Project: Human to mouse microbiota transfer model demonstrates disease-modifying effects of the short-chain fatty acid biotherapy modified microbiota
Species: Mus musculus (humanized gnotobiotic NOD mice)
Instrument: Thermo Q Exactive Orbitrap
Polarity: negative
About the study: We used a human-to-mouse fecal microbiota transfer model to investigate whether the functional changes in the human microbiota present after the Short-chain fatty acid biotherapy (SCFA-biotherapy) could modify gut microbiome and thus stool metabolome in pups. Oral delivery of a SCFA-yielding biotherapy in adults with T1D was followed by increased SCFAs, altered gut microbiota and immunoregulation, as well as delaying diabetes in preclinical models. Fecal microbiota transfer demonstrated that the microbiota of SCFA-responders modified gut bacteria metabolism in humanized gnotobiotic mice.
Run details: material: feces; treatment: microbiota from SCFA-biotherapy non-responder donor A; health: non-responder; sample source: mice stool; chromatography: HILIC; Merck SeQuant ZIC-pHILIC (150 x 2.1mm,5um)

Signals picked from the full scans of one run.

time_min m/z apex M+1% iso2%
7.70 275.078 1.7e6 - -
7.70 329.085 1.7e6 - -
7.70 167.046 1.6e6 - -
7.70 200.057 1.3e6 - -
7.70 197.093 1.1e6 - -
7.72 304.069 2.7e6 - -
7.72 133.051 1.6e6 - -
7.72 639.156 1.3e6 - -
7.73 253.131 2.2e6 - -
7.73 322.115 1.8e6 - -
7.73 168.030 1.7e6 - -
7.73 147.066 1.6e6 - -
7.73 345.118 1.3e6 - -
7.73 219.124 7.2e5 - -
7.73 263.023 6.8e5 - -
7.75 188.056 1.8e6 - -
7.75 338.089 1.1e6 - -
7.75 178.026 1.1e6 - -
7.76 96.045 9.3e5 - -
7.76 274.076 5.7e5 - -
7.78 549.236 6.0e5 - -
7.79 260.078 1.5e6 - -
7.79 126.056 8.4e5 - -
7.79 263.077 7.7e5 - -
7.79 134.061 5.7e5 - -
7.79 267.099 4.2e5 - -
7.81 256.094 8.6e5 - -
7.81 317.033 5.6e5 - -
7.81 356.099 5.1e5 - -
7.82 350.088 1.9e6 - -
7.82 491.125 1.1e6 - -
7.82 283.264 5.3e5 - -
7.82 257.078 4.4e5 - -
7.82 137.036 4.3e5 - -
7.82 457.369 3.9e5 - -
7.84 293.176 8.7e5 - -
7.84 430.135 5.3e5 - -
7.84 204.078 4.9e5 - -
7.84 459.129 4.5e5 - -
7.84 179.083 4.4e5 - -
7.85 233.103 7.2e5 - -
7.85 415.123 5.6e5 - -
7.85 194.082 4.9e5 - -
7.85 372.129 4.6e5 - -
7.85 203.035 4.6e5 - -
7.85 352.175 3.7e5 - -
7.85 292.050 3.6e5 - -
7.87 349.152 1.6e6 - -
7.87 189.056 4.9e5 - -
7.87 436.125 4.3e5 - -
7.87 321.028 4.2e5 - -
7.87 168.078 4.0e5 - -
7.87 410.110 3.8e5 - -
7.87 113.035 3.7e5 - -
7.87 452.155 3.7e5 - -
7.87 138.020 3.6e5 - -
7.88 119.050 2.5e6 - -
7.88 232.073 5.5e5 - -
7.88 347.146 4.8e5 - -
7.88 258.062 4.6e5 - -
7.88 312.157 4.4e5 - -
7.88 191.082 4.4e5 - -
7.88 204.032 4.2e5 - -
7.88 158.046 3.6e5 - -
7.88 293.114 3.6e5 - -
7.90 129.056 2.1e6 - -
7.90 240.061 1.4e6 - -
7.90 286.129 8.0e5 - -
7.90 274.129 7.5e5 - -
7.90 267.146 5.6e5 - -
7.90 324.080 5.5e5 - -
7.90 228.033 5.1e5 - -
7.90 188.035 4.8e5 - -
7.90 414.113 3.7e5 - -
7.90 240.099 3.5e5 - -
7.92 211.072 1.5e6 - -
7.92 609.145 1.1e6 - -
7.92 280.236 7.5e5 - -
7.92 363.145 5.3e5 - -
7.92 363.122 4.3e5 - -
7.93 218.013 8.4e5 - -
7.93 165.041 7.3e5 - -
7.93 351.217 5.9e5 - -
7.93 253.108 5.6e5 - -
7.93 117.019 5.5e5 - -
7.93 370.114 5.4e5 - -
7.93 111.045 4.8e5 - -
7.93 453.101 4.7e5 - -
7.93 291.049 4.7e5 - -
7.93 265.038 3.8e5 - -
7.93 305.044 2.8e5 - -
7.95 94.981 1.8e6 - -
7.95 123.902 1.2e6 - -
7.95 329.183 6.8e5 - -
7.95 227.202 6.3e5 - -
7.95 139.004 6.1e5 - -
7.95 269.036 5.8e5 - -
7.95 174.049 5.8e5 - -
7.95 207.077 5.2e5 - -
7.95 114.069 5.0e5 - -
7.95 361.161 4.2e5 - -
7.95 392.098 4.1e5 - -
7.95 554.140 3.6e5 - -
7.95 357.118 3.5e5 - -
7.95 195.077 3.4e5 - -
7.95 153.019 3.3e5 - -
7.95 283.045 2.7e5 - -
7.96 261.098 9.0e5 - -
7.96 234.088 5.7e5 - -
7.96 398.144 5.4e5 - -
7.96 289.071 5.1e5 - -
7.96 163.040 5.1e5 - -
7.96 433.161 4.8e5 - -
7.96 269.098 4.6e5 - -
7.96 206.046 4.5e5 - -
7.96 348.108 4.4e5 - -
7.96 356.135 4.4e5 - -
7.96 196.071 3.6e5 - -
7.98 361.112 4.8e5 - -
7.98 282.252 4.6e5 - -
7.98 318.167 4.6e5 - -
7.98 321.062 4.5e5 - -
7.98 169.098 4.3e5 - -
7.98 201.023 4.0e5 - -
7.98 221.056 3.0e5 - -
7.99 351.109 3.7e5 - -
7.99 227.076 3.6e5 - -
7.99 178.595 3.3e5 - -
7.99 265.071 3.3e5 - -
8.01 323.124 2.7e6 16 -
8.01 238.035 1.4e6 - -
8.01 218.123 5.6e5 - -
8.01 332.062 3.9e5 - -
8.02 358.198 7.2e5 - -
8.02 313.141 6.0e5 - -
8.02 266.090 5.0e5 - -
8.02 152.986 4.7e5 - -
8.02 331.102 4.2e5 - -
8.02 210.088 4.2e5 - -
8.02 349.202 4.2e5 - -
8.04 212.033 1.2e6 - -
8.04 190.033 1.1e6 - -
8.04 377.135 6.1e5 - -
8.04 215.093 5.0e5 - -
8.04 247.028 4.9e5 - -
8.04 187.080 4.8e5 - -
8.04 282.029 4.4e5 - -
8.04 815.388 4.2e5 - -
8.04 281.033 4.1e5 - -
8.04 215.067 3.4e5 - -
8.04 299.126 3.4e5 - -
8.05 223.047 6.1e5 - -
8.05 296.077 5.0e5 - -
8.05 262.084 4.7e5 - -
8.05 278.067 3.9e5 - -
8.05 225.007 3.7e5 - -
8.05 271.117 3.2e5 - -
8.05 188.064 3.1e5 - -
8.05 131.037 3.1e5 - -
8.07 258.145 1.9e6 - -
8.07 144.045 1.7e6 - -
8.07 193.098 6.2e5 - -
8.07 332.044 4.9e5 - -
8.07 398.171 3.6e5 - -
8.07 375.156 3.4e5 - -
8.07 219.051 2.8e5 - -
8.08 188.093 1.9e6 - -
8.08 221.012 6.2e5 - -
8.08 337.092 5.1e5 - -
8.08 191.048 4.8e5 - -
8.08 521.129 4.7e5 - -
8.08 326.088 4.4e5 - -
8.08 274.093 4.3e5 - -
8.10 125.900 7.2e5 - -
8.10 279.089 5.7e5 - -
8.10 133.992 4.7e5 - -
8.11 245.012 6.9e5 - -
8.11 337.140 5.1e5 - -
8.11 267.099 4.4e5 - -
8.11 221.103 3.9e5 - -
8.13 217.091 8.0e5 - -
8.13 232.047 6.4e5 - -
8.13 410.146 5.5e5 - -
8.13 226.108 5.3e5 - -
8.13 114.068 5.1e5 - -
8.13 177.040 4.7e5 - -
8.13 303.088 4.0e5 - -
8.13 381.131 3.9e5 - -
8.13 233.140 3.0e5 - -
8.14 111.020 2.7e6 - -
8.14 227.067 9.6e5 - -
8.14 241.217 7.4e5 - -
8.14 381.192 5.9e5 - -
8.14 247.061 4.8e5 - -
8.14 333.191 3.8e5 - -
8.14 595.129 3.5e5 - -
8.14 362.145 2.9e5 - -
8.16 403.125 1.2e6 - -
8.16 255.070 6.4e5 - -
8.16 167.046 6.2e5 - -
8.16 248.093 5.5e5 - -
8.16 239.092 4.5e5 - -
8.16 261.135 4.4e5 - -
8.16 351.182 4.3e5 - -
8.16 195.077 2.7e5 - -
8.17 359.098 1.9e6 - -
8.17 251.023 1.0e6 - -
8.17 162.056 1.0e6 - -
8.17 675.389 1.0e6 45 -
8.17 207.039 8.6e5 - -
8.17 237.124 7.6e5 - -
8.17 311.104 6.4e5 - -
8.17 258.063 6.2e5 - -
8.17 353.135 4.7e5 - -
8.17 227.093 4.0e5 - -
8.17 436.124 3.9e5 - -
8.17 217.061 3.3e5 - -
8.17 246.044 3.1e5 - -
8.17 304.571 2.6e5 - -
8.19 405.250 1.0e6 34 -
8.19 205.035 5.8e5 - -
8.19 414.112 4.4e5 - -
8.20 229.082 5.9e5 - -
8.20 267.018 5.8e5 - -
8.20 197.065 4.6e5 - -
8.20 303.109 4.2e5 - -
8.20 168.030 4.2e5 - -
8.20 361.163 4.1e5 - -
8.20 310.129 3.5e5 - -
8.20 262.083 2.6e5 - -
8.22 202.072 2.1e6 - -
8.22 301.092 1.8e6 - -
8.22 152.072 6.5e5 - -
8.22 109.029 5.3e5 - -
8.22 205.017 5.3e5 - -
8.22 223.072 5.0e5 - -
8.22 162.023 3.9e5 - -
8.22 348.109 3.2e5 - -
8.22 327.108 2.9e5 - -
8.23 211.028 1.7e6 - -
8.23 211.008 4.0e5 - -
8.23 218.013 4.0e5 - -
8.23 296.077 3.4e5 - -
8.23 187.080 3.4e5 - -
8.23 265.037 3.3e5 - -
8.23 403.149 3.1e5 - -
8.25 214.072 2.6e6 - -
8.25 145.014 2.4e6 - -
8.25 285.055 2.0e6 17 -
8.25 115.040 1.3e6 - -
8.25 226.091 1.3e6 - -
8.25 254.115 5.4e5 - -
8.25 344.134 4.8e5 - -
8.25 127.003 3.8e5 - -
8.26 134.047 1.3e6 - -
8.26 350.184 3.7e5 - -
8.26 260.959 3.4e5 - -
8.26 220.062 3.0e5 - -
8.28 167.035 2.0e6 - -
8.28 161.059 1.8e6 - -
8.28 343.151 6.0e5 - -
8.28 278.115 5.8e5 - -
8.28 225.007 4.8e5 - -
8.28 228.051 4.4e5 - -
8.28 220.028 4.3e5 - -
8.28 343.130 4.3e5 - -
8.28 280.119 4.2e5 - -
8.28 358.114 3.0e5 - -
8.29 161.027 7.6e5 - -
8.29 176.075 7.4e5 - -
8.29 271.094 7.1e5 - -
8.29 235.120 3.1e5 - -
8.29 140.035 2.8e5 - -
8.31 163.007 5.8e5 - -
8.31 317.136 5.4e5 - -
8.31 378.178 4.0e5 - -
8.31 181.098 3.7e5 - -
8.31 258.961 2.9e5 - -
8.32 399.082 8.2e5 - -
8.32 222.125 7.1e5 - -
8.32 185.082 5.4e5 - -
8.32 197.057 4.7e5 - -
8.32 331.083 4.7e5 - -
8.32 521.129 3.7e5 - -
8.32 337.092 3.5e5 - -
8.32 154.981 3.2e5 - -
8.32 215.066 3.0e5 - -
8.32 191.093 3.0e5 - -
8.34 333.134 2.0e6 35 -
8.34 126.067 8.6e5 - -
8.34 379.175 7.4e5 - -
8.34 579.135 7.1e5 - -
8.34 349.140 4.3e5 - -
8.34 377.087 3.1e5 - -
8.34 239.067 3.1e5 - -
8.35 226.018 1.0e6 - -
8.35 322.142 9.1e5 - -
8.35 158.046 4.9e5 - -
8.35 182.028 3.6e5 - -
8.35 187.080 3.5e5 - -
8.35 245.103 3.2e5 - -
8.35 357.167 3.1e5 - -
8.35 317.033 2.6e5 - -
8.37 161.057 1.6e6 - -
8.37 141.019 1.4e6 - -
8.37 276.110 1.1e6 - -
8.37 298.069 8.5e5 - -
8.37 597.145 8.2e5 - -
8.37 276.145 5.7e5 - -
8.37 504.293 4.5e5 - -
8.37 241.035 4.5e5 - -
8.37 364.104 4.1e5 - -
8.37 185.603 3.0e5 - -
8.37 307.104 2.7e5 - -
8.37 229.060 2.6e5 - -
8.38 491.743 4.9e5 - -
8.38 292.083 4.7e5 - -
8.38 503.248 4.5e5 - -
8.38 152.035 4.2e5 - -
8.38 277.119 3.3e5 - -
8.38 159.023 3.0e5 - -
8.38 267.123 2.7e5 - -
8.40 371.266 2.2e6 - -
8.40 372.214 5.5e5 - -
8.40 316.103 5.5e5 - -
8.40 369.119 4.1e5 - -
8.40 113.036 3.7e5 - -
8.40 421.131 3.0e5 - -
8.41 175.061 1.2e6 - -
8.41 281.126 6.3e5 - -
8.41 275.125 4.7e5 - -
8.41 253.036 3.7e5 - -
8.41 219.051 3.6e5 - -
8.41 228.051 3.5e5 - -
8.41 194.046 2.9e5 - -
8.41 207.041 2.9e5 - -
8.41 984.491 2.9e5 - -
8.41 350.072 2.9e5 - -
8.41 344.182 2.9e5 - -
8.43 289.064 1.2e6 37 -
8.43 300.072 5.7e5 - -
8.43 157.070 5.5e5 - -
8.43 160.033 5.2e5 - -
8.43 293.067 4.3e5 - -
8.43 303.144 4.2e5 - -
8.44 349.161 4.6e5 - -
8.44 337.140 4.3e5 - -
8.44 492.245 3.4e5 - -
8.44 265.119 2.6e5 - -
8.46 216.051 1.7e6 - -
8.46 103.040 7.5e5 - -
8.46 303.109 5.4e5 - -
8.46 243.098 4.2e5 - -
8.46 389.108 3.5e5 - -
8.47 386.116 4.9e5 - -
8.47 567.135 3.5e5 - -
8.47 186.041 3.4e5 - -
8.47 343.130 2.6e5 - -
8.49 399.272 1.2e6 25 -
8.49 249.088 1.0e6 - -
8.49 283.082 5.4e5 - -
8.49 315.167 5.3e5 - -
8.49 337.092 4.2e5 - -
8.49 290.103 4.0e5 - -
8.49 85.029 3.8e5 - -
8.49 365.087 3.5e5 - -
8.49 329.183 2.7e5 - -
8.50 393.188 9.3e5 - -
8.50 272.060 5.4e5 - -
8.50 191.092 4.4e5 - -
8.50 283.064 4.1e5 - -
8.50 267.123 2.6e5 - -
8.52 385.114 2.4e6 - -
8.52 183.030 1.9e6 - -
8.52 136.991 8.0e5 - -
8.52 185.065 7.3e5 - -
8.52 233.056 5.4e5 - -
8.52 183.049 5.1e5 - -
8.52 111.009 5.1e5 - -
8.52 184.025 4.7e5 - -
8.52 421.133 3.8e5 - -
8.52 191.083 3.1e5 - -
8.52 699.403 3.1e5 - -
8.52 210.041 3.0e5 - -
8.53 219.088 6.2e5 - -
8.53 358.150 5.4e5 - -
8.53 372.269 5.1e5 - -
8.53 256.236 4.8e5 - -
8.53 219.007 4.7e5 - -
8.53 244.046 4.4e5 - -
8.53 253.083 4.3e5 - -
8.53 233.012 3.9e5 - -
8.53 248.114 3.5e5 - -
8.53 432.150 3.4e5 - -
8.53 439.173 3.4e5 - -
8.53 335.079 3.1e5 - -
8.53 522.162 3.1e5 - -
8.53 465.151 2.6e5 - -
8.55 190.073 1.1e6 - -
8.55 155.071 9.7e5 - -
